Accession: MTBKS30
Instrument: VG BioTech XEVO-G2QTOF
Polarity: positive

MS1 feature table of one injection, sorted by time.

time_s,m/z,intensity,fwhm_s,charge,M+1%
414,293.213,1.6e2,2,-,-
414,630.283,1.2e2,2,-,-
414,211.169,2.5e2,6,-,-
414,156.992,1.8e2,2,-,-
414,648.223,1.7e2,4,-,-
414,190.956,1.7e2,2,-,-
414,175.149,1.6e2,3,-,-
414,102.033,1.4e2,1,-,-
414,239.164,1.2e2,3,-,-
414,533.207,1.1e2,3,-,-
415,184.986,3.1e2,2,-,-
415,441.299,3.0e2,3,-,-
415,653.335,1.8e2,1,-,-
415,690.363,1.3e2,2,-,-
415,169.084,1.3e2,3,-,-
415,130.051,2.0e2,6,-,-
415,630.276,1.3e2,1,-,-
415,181.126,2.2e2,4,-,-
415,229.201,2.1e2,1,-,-
416,111.520,2.7e2,3,-,-
416,139.985,2.1e2,3,-,-
416,230.246,2.0e2,1,-,-
416,186.979,1.4e2,2,-,-
416,149.929,1.2e2,2,-,-
416,183.136,2.0e2,2,-,-
416,141.980,1.6e2,1,-,-
416,449.117,1.6e2,1,-,-
416,301.280,1.2e2,4,-,-
417,130.966,1.8e2,5,-,-
417,112.519,2.2e2,4,-,-
417,153.126,1.8e2,5,-,-
417,91.502,1.2e2,7,-,-
417,182.961,1.4e2,5,-,-
417,140.994,1.3e2,6,-,-
417,224.163,1.3e2,4,-,-
417,171.143,1.8e2,2,-,-
417,251.140,1.3e2,3,-,-
418,139.988,2.2e2,4,-,-
419,110.020,4.0e2,3,-,-
419,102.034,2.8e2,3,-,-
419,128.953,2.0e2,3,-,-
419,148.060,1.9e2,4,-,-
419,158.004,1.7e2,3,-,-
419,113.059,1.2e2,5,-,-
420,186.952,1.6e2,5,-,-
420,293.211,1.3e2,1,-,-
420,165.983,1.2e2,1,-,-
420,169.976,1.8e2,4,-,-
420,190.953,1.8e2,5,-,-
421,648.207,1.6e2,4,-,-
421,211.171,1.5e2,4,-,-
421,228.199,1.3e2,2,-,-
421,141.958,1.2e2,3,-,-
421,558.258,1.2e2,1,-,-
421,147.930,2.0e2,9,-,-
421,224.163,1.9e2,3,-,-
421,158.000,1.4e2,2,-,-
421,618.276,1.2e2,2,-,-
421,149.929,1.8e2,3,-,-
422,184.983,2.8e2,7,-,-
422,130.964,2.0e2,2,-,-
422,579.182,1.3e2,2,-,-
422,167.140,1.3e2,2,-,-
422,139.993,1.2e2,3,-,-
422,130.011,1.7e2,1,-,-
422,355.101,1.3e2,2,-,-
422,223.066,2.0e2,1,-,-
422,112.519,1.6e2,3,-,-
422,183.137,1.4e2,1,-,-
423,163.037,3.5e2,3,-,-
423,130.968,1.8e2,3,-,-
423,253.216,1.6e2,3,-,-
423,558.261,1.5e2,3,-,-
423,223.990,1.7e2,1,-,-
423,156.990,1.6e2,4,-,-
423,113.016,1.8e2,4,-,-
423,295.228,1.6e2,2,-,-
423,141.981,1.3e2,1,-,-
423,131.533,1.3e2,1,-,-
424,293.209,1.9e2,1,-,-
424,190.957,1.6e2,2,-,-
424,163.035,3.5e2,1,-,-
424,558.249,1.4e2,2,-,-
424,139.988,2.8e2,2,-,-
424,211.165,1.2e2,2,-,-
424,90.503,3.4e2,1,-,-
424,214.093,3.0e2,3,-,-
424,186.986,1.5e2,3,-,-
424,149.931,1.5e2,2,-,-
425,648.225,1.7e2,4,-,-
425,199.988,1.4e2,3,-,-
425,165.128,1.2e2,2,-,-
425,253.213,2.1e2,2,-,-
425,130.049,1.9e2,1,-,-
425,199.172,1.8e2,1,-,-
425,153.128,1.6e2,2,-,-
425,188.955,1.6e2,4,-,-
425,649.217,1.2e2,3,-,-
425,295.234,1.2e2,3,-,-
425,182.987,1.1e2,2,-,-
426,167.144,2.2e2,3,-,-
426,185.152,1.9e2,2,-,-
426,343.231,1.4e2,2,-,-
426,94.045,1.2e2,1,-,-
426,186.982,1.7e2,5,-,-
426,113.059,1.4e2,1,-,-
426,111.522,2.5e2,8,-,-
426,186.957,1.9e2,2,-,-
427,183.137,1.8e2,8,-,-
427,413.298,1.5e2,2,-,-
427,163.039,3.0e2,5,-,-
427,188.959,1.4e2,2,-,-
427,542.216,1.2e2,4,-,-
427,91.503,1.2e2,3,-,-
427,295.227,1.6e2,6,-,-
427,112.519,1.6e2,2,-,-
428,90.508,1.7e2,1,-,-
428,163.045,1.5e2,3,-,-
428,541.204,3.2e2,3,-,-
428,132.532,1.2e2,1,-,-
428,541.212,3.7e2,3,-,-
428,171.146,1.6e2,3,-,-
428,147.116,1.4e2,4,-,-
428,433.338,1.4e2,4,-,-
430,130.962,1.6e2,3,-,-
430,211.168,1.1e2,6,-,-
430,224.166,1.7e2,5,-,-
430,223.988,1.6e2,6,-,-
430,186.953,1.6e2,1,-,-
431,167.142,2.2e2,5,-,-
431,169.976,1.7e2,1,-,-
431,141.983,1.7e2,2,-,-
431,527.184,1.6e2,3,-,-
431,158.007,1.5e2,1,-,-
431,355.113,1.4e2,1,-,-
431,90.503,2.4e2,5,-,-
431,113.015,2.0e2,4,-,-
431,128.950,1.7e2,3,-,-
431,149.132,1.6e2,2,-,-
432,648.215,1.4e2,4,-,-
432,185.150,1.5e2,4,-,-
432,110.020,4.1e2,8,-,-
432,91.502,2.6e2,1,-,-
432,153.125,1.2e2,1,-,-
432,130.965,1.4e2,3,-,-
432,90.511,1.4e2,1,-,-
433,449.108,1.4e2,5,-,-
433,130.051,2.0e2,3,-,-
433,199.170,2.6e2,2,-,-
433,185.157,1.6e2,2,-,-
433,153.127,2.7e2,3,-,-
433,237.186,1.8e2,2,-,-
434,112.519,1.8e2,2,-,-
434,525.229,1.3e2,4,-,-
434,169.980,1.4e2,2,-,-
434,344.288,1.2e2,2,-,-
434,223.990,2.9e2,2,-,-
435,293.211,2.0e2,2,-,-
435,188.958,1.9e2,2,-,-
435,197.156,1.2e2,3,-,-
435,148.060,1.4e2,5,-,-
435,147.117,1.2e2,2,-,-
435,149.929,2.3e2,1,-,-
435,185.153,1.4e2,2,-,-
435,240.226,2.0e2,3,-,-
435,343.303,2.3e2,2,-,-
435,128.947,1.2e2,2,-,-
435,142.123,1.2e2,3,-,-
436,139.988,3.2e2,2,-,-
436,186.977,1.3e2,2,-,-
436,90.506,2.9e2,1,-,-
436,130.964,1.7e2,2,-,-
436,199.174,1.3e2,2,-,-
436,344.302,1.4e2,1,-,-
436,110.024,1.2e2,2,-,-
437,110.016,1.5e2,1,-,-
437,167.998,1.2e2,1,-,-
437,185.151,2.0e2,2,-,-
437,102.035,1.9e2,2,-,-
437,188.956,1.5e2,3,-,-
437,157.123,1.4e2,2,-,-
437,169.976,2.2e2,2,-,-
438,228.268,2.3e2,6,-,-
438,253.213,1.4e2,2,-,-
438,154.989,1.2e2,4,-,-
438,128.951,1.2e2,2,-,-
438,186.954,1.7e2,7,-,-
438,253.226,1.3e2,3,-,-
438,609.170,1.3e2,3,-,-
438,190.955,1.2e2,4,-,-
439,499.237,1.7e2,3,-,-
439,171.140,1.6e2,4,-,-
439,163.038,3.2e2,7,-,-
439,130.967,1.9e2,5,-,-
439,130.009,1.5e2,4,-,-
439,90.500,1.2e2,5,-,-
440,184.986,2.9e2,6,-,-
440,188.959,1.1e2,4,-,-
441,113.016,1.9e2,10,-,-
441,181.159,1.8e2,1,-,-
